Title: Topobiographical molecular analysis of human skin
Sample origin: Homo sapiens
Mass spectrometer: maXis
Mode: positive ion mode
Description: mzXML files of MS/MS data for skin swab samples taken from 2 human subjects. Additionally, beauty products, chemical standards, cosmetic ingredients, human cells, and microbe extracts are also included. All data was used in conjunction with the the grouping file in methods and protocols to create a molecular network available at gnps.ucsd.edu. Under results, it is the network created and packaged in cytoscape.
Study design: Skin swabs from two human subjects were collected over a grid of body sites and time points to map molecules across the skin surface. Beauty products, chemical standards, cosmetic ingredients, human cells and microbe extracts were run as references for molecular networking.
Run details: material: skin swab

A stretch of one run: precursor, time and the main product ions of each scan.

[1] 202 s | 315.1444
strong (>30%): 313.161 149.059
medium (5-30%): 313.120 279.136 211.071 177.090 150.061 106.035 105.033
weak (<5%): 269.091 261.112 259.175 225.096 217.151 217.057 215.041 172.802 159.077 153.076 129.069 107.083 97.098

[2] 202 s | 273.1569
strong (>30%): 257.249 201.109 149.058 129.053 111.044 101.060
medium (5-30%): 232.095 211.079 206.086 204.093 202.116 169.085 150.064 147.062 146.032 135.120 126.054 119.088 114.978 114.101 99.988 95.017

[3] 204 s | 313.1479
strong (>30%): 149.058 105.032
medium (5-30%): 296.091 279.162 279.130 231.093 229.088 221.109 211.131 196.106 181.138 177.087 173.048 163.071 151.113 150.061 149.023 147.066 143.101 126.982 110.068 109.063

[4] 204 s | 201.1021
strong (>30%): 129.054 111.043 101.058
medium (5-30%): 183.102 182.081 167.069 165.091 158.119 157.996 155.969 155.108 152.952 147.059 144.063 141.117 137.095 130.060 112.045 102.076 99.047 93.070

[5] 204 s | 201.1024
strong (>30%): 129.053 111.043 101.058
medium (5-30%): 183.100 158.003 147.063 139.107 130.055 112.047 111.078 109.098 102.061
weak (<5%): 188.042 187.064 185.120 179.066 165.088 158.029 156.103 141.096 132.061 125.056

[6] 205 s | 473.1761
strong (>30%): 471.174 265.075 250.142 249.145 237.076 235.100 172.112 159.007 123.047
medium (5-30%): 413.296 357.195 300.066 286.152 284.258 234.101 210.162 205.057 165.086 156.076 132.091 127.080 98.978

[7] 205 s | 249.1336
strong (>30%): 247.095 233.065 231.087 229.187 216.083 211.100 211.068 209.094 194.124 179.036 171.993 171.068 169.085 167.103 166.092 163.112 161.128 156.090 125.100 114.967 108.059 99.044

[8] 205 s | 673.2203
strong (>30%): 343.101 181.049
medium (5-30%): 624.117 344.101 343.149 333.151 332.155 331.151 325.091 314.088 313.092 199.060 191.111 183.055 182.049 169.088 163.073 155.066 153.051 151.076 140.047 105.034

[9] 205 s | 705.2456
strong (>30%): 365.134 181.048 163.074
medium (5-30%): 612.780 550.125 513.105 437.245 368.900 366.134 365.187 361.159 353.159 345.139 343.154 343.103 313.091 237.155 221.120 219.103 195.095 122.023 107.048

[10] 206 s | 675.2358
strong (>30%): 313.090 151.037
medium (5-30%): 365.135 337.103 327.156 314.091 295.130 181.049 169.048 163.075 152.040 149.058 137.058
weak (<5%): 433.145 343.154 328.161 295.079 105.033

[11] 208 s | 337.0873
strong (>30%): 335.182
medium (5-30%): 317.183 303.156 293.088 285.161 245.140 243.102 239.991 239.246 208.072 194.016 192.092 185.079 183.075 179.110 154.127 153.089 143.056 127.109 109.100 95.084 91.050

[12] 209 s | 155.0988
strong (>30%): 137.094 119.084 109.099 95.085
medium (5-30%): 143.079 141.068 138.100 135.114 135.078 128.116 127.111 126.054 113.092 113.059 108.090 101.058 99.078 99.043 97.089 96.089 93.071 91.054

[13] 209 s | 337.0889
strong (>30%): 335.176 335.144 149.057
medium (5-30%): 297.132 297.070 289.089 283.090 266.102 250.155 233.105 212.089 211.108 209.117 208.052 183.108 177.091 147.069 143.087 141.089 130.042 128.062 121.103

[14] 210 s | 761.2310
strong (>30%): 343.100 181.048
medium (5-30%): 401.158 383.145 369.135 344.102 325.093 265.103 247.094 235.093 217.082 199.058 182.049 167.068 153.055 140.046
weak (<5%): 656.947 402.156 323.123 200.115 200.057 155.067

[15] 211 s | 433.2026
strong (>30%): 349.179 308.173 307.167 107.048
medium (5-30%): 379.188 361.176 350.182 309.172 243.099 239.092 213.130 203.067 189.125 188.113 187.111 173.096 159.079 157.062 133.063 132.051 131.046 108.050

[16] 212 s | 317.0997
strong (>30%): 149.058
medium (5-30%): 315.170 291.036 282.214 281.177 265.191 260.098 245.199 220.067 201.007 189.126 185.041 183.134 177.088 163.077 150.061 123.080 123.045 108.055 107.071 107.048 105.031

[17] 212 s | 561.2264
strong (>30%): 474.170 412.007 367.138 365.136 352.155 349.195 343.199 337.104 297.067 293.206 259.072 251.125 247.139 245.193 211.102 167.108 155.074 155.044 151.043 141.096 129.099 113.061

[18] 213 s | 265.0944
strong (>30%): 217.083 205.084 173.058
medium (5-30%): 249.162 249.141 247.094 235.091 223.092 206.088 203.071 201.048 191.067 190.061 187.073 178.071 174.060 159.075 145.065 128.060 127.053 117.068 115.052

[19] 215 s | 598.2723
strong (>30%): 184.071
medium (5-30%): 455.114 427.128 413.183 402.989 359.141 341.137 332.144 317.055 309.118 292.160 281.114 267.076 237.147 168.948 135.055 125.096 124.999 110.069 104.105 98.981 95.047

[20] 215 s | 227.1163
strong (>30%): 209.116 181.121 163.110 145.098 135.116
medium (5-30%): 210.117 192.112 191.179 171.139 167.136 164.113 153.088 149.057 127.074 126.058 121.098 121.062 119.085 109.026 107.046 95.084 94.074

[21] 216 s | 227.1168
strong (>30%): 209.116 181.122 163.110 135.115
medium (5-30%): 209.151 191.107 182.123 165.122 164.115 152.110 151.074 149.057 145.099 136.119 123.077 121.101 121.064 119.085 107.085 95.084 91.053
weak (<5%): 109.105

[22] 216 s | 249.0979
strong (>30%): 231.045 229.214 229.127 213.109 212.138 210.987 210.076 204.133 203.137 195.164 193.061 191.102 189.123 188.075 177.088 172.043 161.091 133.107 127.074 125.098 123.080 106.063

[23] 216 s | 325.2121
strong (>30%): 285.275 234.166 233.162
medium (5-30%): 307.841 303.297 291.187 289.150 286.280 275.171 273.190 245.153 235.067 227.154 227.130 215.131 179.110 177.051 163.110 132.077 104.062 92.058 91.053

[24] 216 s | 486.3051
strong (>30%): 469.296 449.242 309.112 303.291 294.223 249.065 231.056 227.124 219.125 209.117 195.142 192.134 177.110 173.113 167.072 151.074 145.067 140.014 133.087 117.094 116.999 103.074

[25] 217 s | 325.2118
strong (>30%): 285.277 233.163
medium (5-30%): 323.181 323.119 308.189 306.224 306.175 291.194 289.182 286.276 235.167 229.007 219.212 215.175 201.125 183.102 149.096 139.150 132.841 123.041 110.058 99.044

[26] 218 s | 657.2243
strong (>30%): 343.101 181.048
medium (5-30%): 315.155 199.057 182.052 140.046 133.060 125.057
weak (<5%): 373.187 339.164 337.099 322.154 321.147 307.075 297.148 283.078 214.094 177.088 157.064 155.069 153.053 107.047

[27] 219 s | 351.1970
strong (>30%): 349.194 349.162 219.091 183.102 123.043
medium (5-30%): 317.210 279.093 275.125 267.131 263.136 252.194 251.090 245.118 237.116 219.118 202.104 197.093 195.106 149.053 109.063 92.054 91.052

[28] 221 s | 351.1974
strong (>30%): 349.198
medium (5-30%): 331.110 287.098 286.070 279.173 275.155 272.103 268.201 266.102 263.088 254.107 240.068 221.112 221.020 211.071 195.105 191.025 179.099 167.108 151.098 145.065 97.032

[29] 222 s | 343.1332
strong (>30%): 163.073 105.033
medium (5-30%): 327.182 311.220 309.205 309.164 293.210 211.169 209.153 167.105 164.081 127.111 107.085
weak (<5%): 317.193 304.036 291.200 267.165 149.055 143.070 139.077 135.078 125.098

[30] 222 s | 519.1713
strong (>30%): 517.245 516.426 499.004 485.244 481.288 437.071 412.076 405.160 383.086 365.183 365.137 363.126 237.110 212.121 207.098 164.074 143.106 139.114 129.094 125.060 119.079 105.030

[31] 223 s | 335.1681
strong (>30%): 333.162 150.060 149.057 106.041 105.033
medium (5-30%): 317.214 301.190 299.182 271.208 247.171 237.071 233.114 197.010 189.107 185.087 183.097 169.126 151.096 151.008 128.107 111.047 99.077

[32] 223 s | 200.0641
strong (>30%): 155.014 91.054
medium (5-30%): 156.020 107.087
weak (<5%): 198.083 192.120 190.002 181.082 176.013 167.042 159.969 157.008 155.107 154.950 148.994 146.063 143.058 142.123 112.112 109.061 97.067 92.058

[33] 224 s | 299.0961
strong (>30%): 297.150 279.136 263.164 258.251 257.242 246.168 177.090 105.032
medium (5-30%): 286.088 256.076 241.094 225.139 215.090 212.081 150.969 145.086 125.092 123.044 115.052 111.085 111.045 101.096

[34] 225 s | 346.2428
strong (>30%): 312.221 311.219 293.209 211.168 163.073
medium (5-30%): 310.235 294.212 276.205 275.205 257.189 212.172 207.136 193.158 169.120 165.080 164.077 155.106 151.111 147.078 127.110 123.077 105.034

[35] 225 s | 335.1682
strong (>30%): 150.062 149.059 106.039
medium (5-30%): 333.221 314.077 293.132 283.080 272.157 259.122 237.089 233.121 224.150 217.159 198.127 193.114 183.137 174.056 167.062 157.083 133.976 105.066 105.038

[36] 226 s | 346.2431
strong (>30%): 311.220 293.211 211.169 164.076 163.073
medium (5-30%): 312.220 311.183 295.224 294.214 287.138 275.196 249.184 233.185 212.172 207.142 193.156 176.100 169.124 149.095 107.090 106.036 105.031

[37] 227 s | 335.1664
strong (>30%): 333.206 150.062 149.058
medium (5-30%): 333.164 315.208 290.128 284.114 249.097 241.132 228.075 217.116 193.118 181.066 165.126 133.096 127.075 125.102 123.118 105.034 99.038 97.966 97.063

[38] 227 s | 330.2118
strong (>30%): 295.189 149.058 105.033
medium (5-30%): 328.153 318.678 314.194 310.245 307.213 305.077 296.188 293.177 209.115 205.131 183.138 181.114 179.110 167.102 150.062 149.169 136.131 111.078 106.035

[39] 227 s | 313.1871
strong (>30%): 149.058
medium (5-30%): 311.221 311.140 303.094 295.182 294.165 293.207 275.198 264.124 221.115 217.110 212.068 211.171 209.115 165.051 161.093 135.080 130.081 127.076 109.103 105.068 105.034

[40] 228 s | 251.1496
strong (>30%): 249.147 249.073 233.153 231.048 218.148 212.092 208.075 207.152 193.119 191.106 185.047 183.102 165.017 159.083 152.043 142.075 137.103 133.050 131.083 128.062 121.090 105.033

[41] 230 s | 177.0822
strong (>30%): 105.032
medium (5-30%): 175.146 170.046 165.041 163.026 161.130 159.080 157.996 151.150 149.979 147.028 133.099 129.019 128.062 124.044 123.042 119.082 116.070 106.036

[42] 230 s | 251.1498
strong (>30%): 249.167 249.141 240.098 215.140 209.062 204.093 195.105 179.981 177.080 155.106 151.074 149.097 107.085 105.033
medium (5-30%): 233.152

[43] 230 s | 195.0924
strong (>30%): 105.033
medium (5-30%): 177.089 123.043 106.035

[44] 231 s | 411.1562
strong (>30%): 411.161 409.215 374.227 373.219 361.209 355.209 347.118 337.200 331.156 315.156 235.164 231.118 218.145 217.079 169.085 167.105 97.061
medium (5-30%): 304.154 267.161 247.174 191.083 109.099

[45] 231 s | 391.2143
strong (>30%): 373.220 355.209
medium (5-30%): 391.211 389.234 389.190 375.223 374.224 356.211 290.067 251.040 245.135 231.120 227.127 217.142 213.110 203.125 175.095 157.083 150.989 149.022 143.106 123.078

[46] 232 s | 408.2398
strong (>30%): 373.221
medium (5-30%): 405.229 391.245 391.212 374.222 367.211 356.215 355.211 351.160 302.081 251.167 245.135 214.176 205.160 197.116 180.089 171.118 146.072 145.070 127.071 107.088 91.056

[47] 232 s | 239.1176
strong (>30%): 163.074 105.032
medium (5-30%): 164.078
weak (<5%): 106.037

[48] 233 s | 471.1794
strong (>30%): 309.146
medium (5-30%): 341.155 310.149 261.108 252.077 235.075 233.073 179.083 147.041 133.064
weak (<5%): 355.139 341.210 317.203 298.151 277.115 230.082 177.090 161.056 144.059 121.075 107.049 106.073

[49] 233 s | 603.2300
strong (>30%): 365.134
medium (5-30%): 593.378 416.929 387.139 367.140 366.138 359.736 337.104 287.132 261.108 119.083
weak (<5%): 567.273 416.195 391.727 388.148 383.698 358.215 350.978 277.071 261.054 209.091 197.102

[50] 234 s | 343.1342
strong (>30%): 163.074 105.032
medium (5-30%): 327.235 323.179 310.284 291.193 290.195 263.088 249.182 234.059 226.041 191.102 165.085 164.077 163.113 159.080 159.028 155.101 135.080 113.076 107.087 97.063

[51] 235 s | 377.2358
strong (>30%): 359.241 217.140
medium (5-30%): 377.236 360.246 357.192 285.203 267.195 218.144 199.135 153.089 149.061 143.107 125.095
weak (<5%): 361.247 354.194 343.217 341.232 253.139 245.071 203.063 126.100 122.071

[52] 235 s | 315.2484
strong (>30%): 212.199 149.058
medium (5-30%): 213.203 177.088 150.062 105.031
weak (<5%): 279.123 212.109 170.040 159.070

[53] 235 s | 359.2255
strong (>30%): 163.074 105.032
medium (5-30%): 357.125 249.185 207.038 164.078 155.101
weak (<5%): 349.266 307.188 267.121 253.050 227.127 223.109 218.075 199.105 172.988 169.088 144.106 141.088 123.043 121.073 109.101

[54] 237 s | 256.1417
strong (>30%): 163.074 105.033
medium (5-30%): 164.078
weak (<5%): 106.036

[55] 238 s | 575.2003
strong (>30%): 337.102 261.109
medium (5-30%): 365.138 338.107 335.144 258.100
weak (<5%): 523.216 383.226 377.121 358.081 339.101 335.185 313.102 309.199 287.091 252.121 247.155 209.153 181.051 160.999 129.103 119.084

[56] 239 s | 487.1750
strong (>30%): 325.141
medium (5-30%): 485.198 465.170 451.268 447.155 436.265 433.252 357.206 356.174 333.160 328.135 326.142 261.107 179.003 178.059 177.055 151.081 133.062 119.045 109.063 105.036 103.057

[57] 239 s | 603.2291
strong (>30%): 365.135
medium (5-30%): 366.137 261.109
weak (<5%): 464.784 368.102 367.202 363.170 289.136 163.069 105.073

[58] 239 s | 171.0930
strong (>30%): 135.079 131.105 125.094 111.042 107.085 101.022 99.042
medium (5-30%): 153.088 151.062 141.051 129.053 117.071 115.039 111.080 109.099 108.086 107.048 100.047 99.006 97.027 95.050 93.069

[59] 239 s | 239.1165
strong (>30%): 163.075 105.033
medium (5-30%): 164.077
weak (<5%): 138.101 109.102 106.037

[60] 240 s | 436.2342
strong (>30%): 434.208 433.204 402.221 401.216 383.208 245.134 231.122 213.110
medium (5-30%): 436.237 293.210 246.136 232.128 227.128 217.108 193.075 171.100 156.083 155.069 139.074 125.096 119.051 105.071
